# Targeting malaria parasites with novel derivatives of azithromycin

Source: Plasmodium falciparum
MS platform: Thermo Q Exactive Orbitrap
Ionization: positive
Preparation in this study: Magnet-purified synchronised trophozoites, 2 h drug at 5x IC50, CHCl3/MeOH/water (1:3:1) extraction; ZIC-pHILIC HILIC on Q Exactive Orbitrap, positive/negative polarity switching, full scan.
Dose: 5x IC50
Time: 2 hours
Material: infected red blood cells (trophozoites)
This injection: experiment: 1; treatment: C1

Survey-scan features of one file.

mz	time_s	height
232.634	612	3.4e4
214.100	613	1.4e5
442.901	614	1.7e5
212.129	614	1.1e5
204.122	614	1.1e5
232.129	614	9.3e4
285.120	614	9.1e4
321.119	614	8.3e4
249.185	616	1.9e5
667.913	616	1.0e5
239.014	617	2.0e5
600.961	617	1.1e5
88.076	620	1.8e5
640.980	621	8.2e4
261.134	621	2.0e5
786.960	621	1.7e5
724.962	621	1.7e5
477.332	622	1.7e5
808.942	622	1.2e5
216.058	622	9.8e4
242.115	623	9.0e4
678.348	624	2.0e5
113.107	624	1.1e5
452.193	625	9.4e4
342.168	627	1.0e5
511.178	628	1.6e5
879.076	631	1.2e5
119.300	631	1.1e5
92.045	631	8.6e4
283.053	632	1.6e5
737.217	632	1.4e5
113.107	632	1.2e5
128.957	632	9.5e4
128.949	634	1.4e5
212.106	634	1.4e5
710.274	635	1.1e5
261.050	637	1.4e5
808.943	639	1.4e5
751.896	639	1.4e5
321.119	640	1.3e5
697.539	641	1.5e5
786.962	641	1.2e5
667.913	641	7.1e4
417.940	641	6.0e4
128.958	643	1.3e5
148.060	643	1.7e5
236.073	643	1.3e5
130.159	643	7.8e4
442.901	644	1.9e5
192.138	644	1.3e5
88.076	644	9.0e4
100.112	645	9.4e4
530.829	645	6.7e4
212.129	647	8.9e4
212.056	647	7.1e4
616.176	648	1.7e5
362.742	648	1.5e5
212.112	648	5.8e4
226.180	648	5.7e4
154.084	648	4.4e4
250.188	648	3.1e4
738.811	649	1.3e5
86.096	649	1.2e5
477.331	649	1.2e5
464.334	649	8.9e4
486.837	649	7.9e4
114.091	649	5.5e4
187.069	649	5.5e4
676.810	650	7.5e4
463.219	650	6.9e4
1114.756	650	6.7e4
104.071	651	1.2e5
373.233	651	1.1e5
208.938	651	8.0e4
128.963	651	4.7e4
539.846	651	4.0e4
216.058	651	3.7e4
464.835	652	4.9e4
130.050	652	4.3e4
161.097	652	4.3e4
199.217	652	3.4e4
280.139	652	3.0e4
349.766	653	1.0e5
235.921	654	5.6e4
698.789	654	4.5e4
738.623	654	4.3e4
969.276	654	3.7e4
968.775	655	2.0e5
1052.759	655	1.6e5
570.847	655	1.6e5
946.793	655	1.3e5
144.982	655	1.3e5
633.850	655	6.4e4
599.400	655	3.9e4
1209.733	655	3.6e4
435.854	655	3.3e4
1105.737	656	7.2e4
302.565	656	4.1e4
386.192	656	3.6e4
139.050	657	4.8e4
927.287	657	4.3e4
801.312	657	4.0e4
636.793	657	3.8e4
130.966	657	3.2e4
790.823	657	2.9e4
398.885	658	7.0e4
428.151	658	6.9e4
592.799	658	4.9e4
340.314	658	3.6e4
592.830	659	7.1e4
186.124	659	7.0e4
617.178	659	6.3e4
495.883	659	4.8e4
1116.733	659	3.8e4
260.106	659	3.4e4
424.864	660	1.5e5
192.598	660	1.1e5
298.151	660	8.1e4
172.170	660	6.4e4
1053.255	660	4.7e4
185.042	660	4.4e4
251.164	660	4.4e4
696.819	660	4.2e4
183.065	660	3.9e4
341.885	660	3.8e4
406.170	661	1.1e5
537.874	661	7.9e4
217.068	661	7.5e4
393.864	661	5.8e4
1011.267	661	5.5e4
360.255	661	4.8e4
250.161	661	4.0e4
241.154	661	3.1e4
177.055	661	2.5e4
507.243	662	7.6e4
128.971	662	5.9e4
413.790	662	5.0e4
664.348	662	3.9e4
294.677	662	3.5e4
173.128	662	3.2e4
146.081	662	2.8e4
187.144	662	2.7e4
789.820	662	1.7e5
129.957	662	1.1e5
862.811	662	1.1e5
161.092	662	8.9e4
450.134	662	6.3e4
778.829	663	1.9e5
358.892	663	1.4e5
1030.777	663	1.3e5
601.847	663	8.3e4
195.122	663	7.9e4
130.958	663	6.2e4
760.583	663	4.9e4
128.944	663	4.8e4
1095.747	663	4.7e4
1158.720	663	4.7e4
453.292	663	4.6e4
864.789	663	4.6e4
464.836	663	4.4e4
654.829	664	1.6e5
552.810	664	1.1e5
209.165	664	1.0e5
1273.707	664	7.6e4
622.355	664	3.8e4
212.176	664	3.6e4
239.089	664	3.2e4
853.792	665	1.1e5
322.187	665	7.4e4
1189.721	665	5.9e4
527.886	665	5.0e4
296.051	665	4.7e4
340.204	665	4.6e4
760.791	665	4.0e4
205.086	665	4.0e4
682.518	665	3.9e4
177.091	665	3.6e4
169.950	665	3.6e4
958.284	665	3.2e4
106.972	666	7.8e4
128.965	666	5.3e4
128.938	666	4.5e4
297.921	666	4.3e4
340.192	666	4.1e4
843.802	666	4.1e4
508.846	667	9.7e4
530.829	667	5.8e4
212.062	667	5.6e4
227.152	667	5.1e4
226.180	667	5.0e4
227.139	667	4.7e4
969.777	667	4.5e4
212.134	668	7.8e4
340.339	668	5.5e4
250.118	668	5.1e4
284.222	668	4.3e4
227.218	668	3.9e4
156.077	668	3.9e4
456.352	669	7.1e4
364.303	669	4.3e4
